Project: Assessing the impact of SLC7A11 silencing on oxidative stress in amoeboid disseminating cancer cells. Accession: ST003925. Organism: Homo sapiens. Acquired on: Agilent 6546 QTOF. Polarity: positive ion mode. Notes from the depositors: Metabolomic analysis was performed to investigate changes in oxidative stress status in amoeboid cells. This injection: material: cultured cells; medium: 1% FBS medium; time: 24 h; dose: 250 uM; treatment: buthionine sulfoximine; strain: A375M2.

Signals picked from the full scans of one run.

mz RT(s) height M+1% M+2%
543.288 535 9.6e3 44 -
723.802 535 9.0e3 - -
723.944 535 8.8e3 - -
445.635 535 8.7e3 - -
293.043 535 7.9e3 - -
1013.319 535 6.8e3 - -
178.133 535 6.0e3 - -
912.574 535 5.8e3 55 -
667.948 535 5.0e3 81 -
410.817 535 4.5e3 - -
456.809 535 4.1e3 - -
576.367 536 1.6e4 73 -
316.174 536 1.5e4 - -
412.765 536 1.4e4 34 -
844.769 536 1.0e4 - -
844.263 536 9.9e3 140 -
365.177 536 8.6e3 - -
626.771 536 6.7e3 - -
1013.518 536 5.7e3 - -
197.923 536 4.3e3 - -
283.174 537 2.3e4 - -
255.096 537 2.3e4 - -
155.081 537 2.0e4 - -
227.174 537 1.7e4 23 -
237.084 537 1.2e4 - -
321.128 537 1.1e4 - -
724.089 537 1.0e4 - -
390.247 537 9.0e3 - -
844.268 537 8.5e3 163 -
118.927 537 6.7e3 - -
724.230 537 6.4e3 - -
181.097 537 6.2e3 - -
384.581 537 6.2e3 59 -
1012.914 537 5.3e3 49 -
470.368 537 5.0e3 - -
122.071 537 4.7e3 - -
912.586 537 4.5e3 - -
1013.108 537 4.2e3 - -
116.941 538 2.3e4 - -
195.111 538 9.6e3 - -
445.969 538 7.9e3 62 -
338.170 538 5.6e3 - -
724.373 538 5.5e3 - -
200.937 538 5.1e3 - -
226.897 538 4.9e3 - -
844.931 538 4.9e3 - -
490.988 538 4.1e3 - -
723.653 538 4.1e3 - -
385.316 539 1.3e4 - -
218.910 539 6.1e3 - -
466.224 539 5.6e3 - -
352.934 539 5.4e3 - -
407.298 539 4.2e3 - -
146.972 540 1.4e4 - -
330.226 540 1.1e4 - -
598.380 540 8.1e3 64 -
104.950 540 6.4e3 - -
148.970 540 5.9e3 - -
443.321 541 2.5e4 19 -
275.159 541 8.5e3 - -
297.141 541 6.0e3 - -
229.154 541 5.4e3 - -
298.869 542 1.4e4 - -
604.790 542 6.4e3 - -
463.782 542 5.4e3 70 -
315.184 542 5.0e3 - -
322.193 542 4.8e3 - -
314.194 542 4.7e3 - -
389.177 543 1.7e4 32 -
419.006 543 1.4e4 - -
249.060 543 1.3e4 - -
117.069 543 1.2e4 - -
160.075 543 9.5e3 - -
227.079 543 8.9e3 - -
440.988 543 7.0e3 - -
116.049 543 6.7e3 - -
282.892 543 6.5e3 - -
243.043 543 5.6e3 - -
667.948 543 5.1e3 66 -
376.904 543 4.4e3 - -
360.164 544 8.2e3 - -
236.887 545 4.1e3 - -
216.122 546 1.6e4 - -
398.874 546 1.1e4 - -
473.167 546 6.7e3 - -
455.942 546 6.1e3 - -
462.840 546 5.1e3 - -
428.153 546 4.5e3 - -
284.889 546 4.3e3 - -
400.109 547 2.5e4 - -
591.916 547 1.8e4 13 -
100.028 547 1.2e4 - -
613.898 547 9.6e3 - -
394.975 547 9.2e3 33 -
220.944 547 7.6e3 - -
761.868 547 7.4e3 - -
138.022 547 6.4e3 - -
425.989 547 6.1e3 - -
459.964 547 5.9e3 - -
805.825 547 5.2e3 - -
